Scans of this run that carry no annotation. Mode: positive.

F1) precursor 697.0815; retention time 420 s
133.0858=100
467.3602=44
177.1123=37
146.0936=28
155.0977=23
340.2598=22
166.0906=21
354.2750=20
221.1368=18
468.3646=18
199.1252=17
210.1164=17
124.0799=16
243.1534=16
144.0757=15
441.3026=13
265.1638=13
188.0903=13

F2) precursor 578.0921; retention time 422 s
133.0854=100
177.1120=65
124.0798=50
155.0987=38
102.0663=38
146.0933=33
221.1383=32
199.1252=24
243.1512=18
168.1070=15
265.1653=13
166.0901=8
190.1198=8
144.0764=7
117.0902=7
134.0883=6
188.1029=6
309.1900=5

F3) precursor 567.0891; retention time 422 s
133.0855=100
177.1124=68
124.0800=51
155.0990=43
102.0664=40
146.0931=38
221.1382=31
199.1248=28
565.3698=20
265.1651=16
243.1516=16
168.1072=13
190.1198=9
117.0902=8
166.0892=8
131.0696=7
309.1906=7
188.1042=7

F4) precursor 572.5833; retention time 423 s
133.0854=100
177.1120=68
155.0987=43
124.0799=39
102.0664=39
146.0929=35
221.1385=26
199.1250=24
188.1029=20
166.0906=20
168.1067=20
243.1515=16
265.1656=14
144.0766=13
232.1300=11
254.1434=10
117.0904=9
210.1172=8

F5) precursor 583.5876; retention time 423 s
133.0854=100
177.1120=64
124.0800=44
102.0664=44
221.1386=37
146.0934=33
155.0986=32
144.0763=26
199.1251=25
166.0901=22
168.1070=20
303.0987=18
188.1031=17
265.1655=14
210.1161=12
243.1508=11
190.1197=10
232.1307=10

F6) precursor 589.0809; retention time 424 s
133.0853=100
177.1121=63
124.0797=52
102.0664=40
155.0986=35
221.1383=34
199.1254=30
146.0931=29
243.1517=17
265.1646=15
168.1065=14
190.1194=8
144.0762=8
131.0696=7
166.0899=7
117.0900=6
309.1906=6
212.1328=6

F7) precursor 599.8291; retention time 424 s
133.0853=100
177.1122=62
124.0801=43
102.0663=36
155.0984=35
221.1384=33
146.0930=32
199.1251=25
243.1516=16
168.1066=15
265.1644=15
166.0900=9
190.1198=8
117.0900=7
188.1037=7
144.0766=7
309.1907=7
131.0699=6

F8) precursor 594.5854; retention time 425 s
133.0853=100
177.1125=58
124.0800=50
155.0984=38
221.1382=37
102.0666=35
146.0933=32
199.1250=27
166.0902=26
188.1028=20
144.0767=20
168.1073=19
265.1640=17
243.1511=16
232.1287=13
190.1196=10
210.1158=9
117.0901=9

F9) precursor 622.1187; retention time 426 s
133.0852=100
177.1122=65
124.0798=44
221.1382=37
102.0662=35
155.0984=31
146.0933=30
199.1251=26
265.1646=17
243.1518=16
168.1070=15
166.0900=14
144.0763=11
188.1033=11
210.1157=10
232.1295=8
309.1908=8
190.1201=8

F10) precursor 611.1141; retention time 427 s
133.0854=100
177.1121=73
124.0801=46
155.0987=43
102.0664=40
221.1384=39
146.0934=31
199.1257=29
243.1521=19
265.1657=16
168.1070=13
166.0895=10
144.0766=9
117.0900=9
190.1199=8
131.0694=7
134.0884=6
188.1033=6

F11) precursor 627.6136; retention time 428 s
133.0853=100
177.1125=58
124.0800=40
146.0932=32
102.0664=32
221.1381=31
155.0984=28
166.0898=28
199.1249=23
144.0765=21
243.1511=20
188.1031=20
232.1292=15
265.1642=14
168.1068=13
210.1163=12
254.1421=11
190.1199=8

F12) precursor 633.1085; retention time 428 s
133.0853=100
177.1122=63
124.0797=43
102.0665=38
155.0988=33
221.1383=33
146.0931=30
199.1250=24
243.1519=18
265.1644=15
168.1067=14
166.0906=12
144.0764=10
190.1204=10
210.1161=8
309.1908=8
188.1028=7
232.1300=7

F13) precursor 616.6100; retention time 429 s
133.0853=100
177.1119=71
102.0663=39
221.1377=37
124.0799=35
155.0984=31
199.1254=25
166.0897=24
168.1075=19
146.0927=17
265.1636=15
117.0900=14
243.1497=14
210.1153=13
131.0689=12
144.0766=12
188.1017=12
190.1206=12

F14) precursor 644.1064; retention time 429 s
133.0854=100
177.1122=67
124.0799=41
221.1385=37
102.0665=35
155.0988=32
146.0933=29
199.1252=27
243.1516=17
265.1646=16
168.1073=16
166.0903=14
144.0765=11
188.1033=11
117.0908=9
309.1909=8
210.1159=8
131.0698=7

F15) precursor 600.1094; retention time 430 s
133.0856=100
177.1118=76
102.0667=49
124.0800=44
221.1385=40
199.1251=31
155.0985=28
166.0893=26
168.1074=23
146.0937=22
188.1028=17
117.0902=12
144.0746=12
190.1189=11
178.1149=11
232.1299=9
243.1496=9
287.1749=8

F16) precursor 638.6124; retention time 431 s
133.0855=100
177.1122=79
124.0801=48
146.0934=39
102.0662=39
221.1386=38
155.0984=33
199.1253=32
166.0904=21
188.1031=20
144.0764=19
168.1075=18
243.1510=16
265.1651=15
190.1199=11
210.1165=11
254.1433=10
117.0900=8

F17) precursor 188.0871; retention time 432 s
100.0744=100
128.0700=91
110.0598=53
111.0433=24
163.0873=23
128.9367=17
146.0824=15
118.9419=13
118.0639=12
98.0605=10
112.0468=10
129.0725=9
164.1062=8
100.9305=8
135.0893=7
136.1129=7
106.0616=7
98.0771=7

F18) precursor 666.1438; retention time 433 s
133.0854=100
177.1123=68
124.0801=39
221.1391=37
155.0982=35
146.0934=34
102.0664=30
199.1249=25
265.1648=19
243.1517=17
168.1063=15
166.0895=12
144.0765=11
117.0904=10
190.1207=10
188.1024=9
309.1918=9
254.1431=6

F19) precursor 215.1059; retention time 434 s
137.0230=100
151.0860=44
193.1335=23
194.0888=11
136.0386=11
138.0263=10
109.0278=6
150.0791=5
123.0555=4
194.0457=4
192.0650=4
168.1126=3
211.1427=3
152.0879=3
191.0861=3
194.1366=3
95.0601=3
192.0931=3

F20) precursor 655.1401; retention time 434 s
133.0851=100
177.1121=49
124.0799=40
221.1385=36
146.0929=34
102.0665=33
155.0986=25
199.1253=22
166.0896=22
168.1069=21
190.1192=17
265.1649=16
188.1029=15
243.1529=13
117.0901=12
144.0761=11
210.1153=9
254.1433=9

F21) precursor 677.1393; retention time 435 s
133.0854=100
177.1122=73
124.0796=41
221.1382=37
102.0663=35
146.0931=31
155.0988=29
199.1251=26
243.1519=23
265.1659=18
168.1065=17
188.1024=14
144.0757=13
190.1210=11
166.0895=10
309.1912=9
117.0896=9
212.1325=8

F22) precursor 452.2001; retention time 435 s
450.1868=100
452.2032=92
210.0736=27
124.0787=14
133.0852=13
326.2440=13
185.1646=12
129.1010=10
205.0984=9
122.0574=9
155.0996=9
107.0471=8
142.0855=8
449.2422=8
112.0845=8
170.0810=7
141.0899=7
128.1068=7

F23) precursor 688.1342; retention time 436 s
133.0855=100
177.1124=74
124.0798=41
221.1384=39
155.0985=34
146.0930=32
199.1250=31
102.0665=26
168.1073=23
243.1516=20
166.0903=17
188.1025=14
265.1644=13
190.1202=11
117.0902=11
309.1903=10
144.0760=9
131.0695=8

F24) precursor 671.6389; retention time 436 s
133.0853=100
188.0925=94
170.0815=49
124.0796=46
177.1123=41
146.0940=33
102.0663=32
221.1379=31
155.0989=24
199.1255=21
144.0755=21
166.0893=19
128.0697=19
168.1075=18
265.1653=16
232.1316=14
243.1506=12
190.1197=12

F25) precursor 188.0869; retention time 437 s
100.0746=100
128.0702=83
110.0592=70
111.0430=44
129.0738=7
101.0779=7
98.0586=7
146.0815=5
170.0835=4
112.0464=3
163.0857=2

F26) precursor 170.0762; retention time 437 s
100.0746=100
110.0590=70
111.0432=54
128.0699=43
98.0594=12
101.0782=8
96.0432=4
112.0449=4
99.0663=3
129.0715=2
109.0518=2

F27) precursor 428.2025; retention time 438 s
128.0699=100
170.0811=81
188.0918=28
110.0590=20
111.0430=17
100.0746=12
146.0808=7
171.0844=7
129.0732=6
241.1222=3
189.0950=2

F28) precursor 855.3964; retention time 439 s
188.0916=100
170.0811=67
128.0700=19
241.1222=11
189.0951=8
171.0844=6
146.0809=3
110.0590=3

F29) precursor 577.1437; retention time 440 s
133.0854=100
124.0798=63
177.1124=58
102.0665=48
146.0935=44
155.0986=31
221.1391=29
199.1257=20
166.0894=18
168.1069=17
265.1654=14
144.0765=13
243.1514=10
188.1013=10
210.1170=8
117.0893=7
190.1201=7
460.2704=7

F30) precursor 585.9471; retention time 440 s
133.0853=100
177.1120=58
124.0799=55
102.0664=48
146.0934=39
221.1386=31
155.0987=30
199.1255=23
166.0900=20
168.1071=18
243.1514=15
265.1642=14
210.1158=13
188.1024=11
131.0693=11
144.0771=11
232.1290=9
190.1205=8

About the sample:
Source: Photorhabdus or Xenorhabdus
MS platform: impact
Preparation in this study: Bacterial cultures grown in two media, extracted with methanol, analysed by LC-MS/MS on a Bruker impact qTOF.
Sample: method: Bruker impact qTOF LC-MS/MS; material: bacterial culture extract; extract: methanol
Title: PhotoXeno Thai screen
